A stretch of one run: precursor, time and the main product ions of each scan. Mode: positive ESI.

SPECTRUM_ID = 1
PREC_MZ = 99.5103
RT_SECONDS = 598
| mz | Abund |
| ----- | ----- |
| 77.996 | 14 |
| 78.997 | 82 |
| 79.994 | 33 |
| 82.995 | 10 |
| 83.993 | 24 |
| 87.001 | 36 |
| 88.002 | 82 |
| 88.038 | 12 |
| 89.000 | 18 |
| 90.008 | 11 |
| 91.006 | 17 |
| 97.007 | 100 |
| 98.002 | 30 |
END

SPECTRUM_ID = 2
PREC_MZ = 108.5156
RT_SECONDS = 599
| mz | Abund |
| ----- | ----- |
| 87.003 | 100 |
| 87.998 | 20 |
| 89.009 | 43 |
| 89.062 | 42 |
| 90.945 | 32 |
| 96.011 | 52 |
| 98.010 | 88 |
| 99.943 | 23 |
END

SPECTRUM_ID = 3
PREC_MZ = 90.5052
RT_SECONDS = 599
| mz | Abund |
| ----- | ----- |
| 74.934 | 9 |
| 78.995 | 6 |
| 79.993 | 12 |
| 82.995 | 16 |
| 83.994 | 8 |
| 84.944 | 9 |
| 87.001 | 17 |
| 88.003 | 100 |
| 89.001 | 19 |
END

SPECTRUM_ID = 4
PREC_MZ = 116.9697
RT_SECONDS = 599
| mz | Abund |
| ----- | ----- |
| 85.944 | 19 |
| 90.941 | 15 |
| 99.924 | 14 |
| 109.963 | 20 |
| 113.960 | 14 |
| 116.969 | 100 |
END

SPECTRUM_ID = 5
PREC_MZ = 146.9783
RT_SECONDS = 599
| mz | Abund |
| ----- | ----- |
| 102.954 | 18 |
| 118.968 | 26 |
| 119.972 | 55 |
| 120.967 | 93 |
| 121.968 | 64 |
| 123.963 | 84 |
| 129.967 | 61 |
| 131.965 | 59 |
| 135.969 | 22 |
| 141.956 | 25 |
| 142.988 | 11 |
| 146.980 | 100 |
END

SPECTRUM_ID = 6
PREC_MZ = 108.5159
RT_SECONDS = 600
| mz | Abund |
| ----- | ----- |
| 77.995 | 27 |
| 81.935 | 17 |
| 87.002 | 100 |
| 90.005 | 25 |
| 90.944 | 20 |
| 95.954 | 26 |
| 98.013 | 54 |
| 99.012 | 53 |
| 99.950 | 19 |
| 99.979 | 22 |
END

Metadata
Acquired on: maXis
This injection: run type: blank
Study: skin swabs
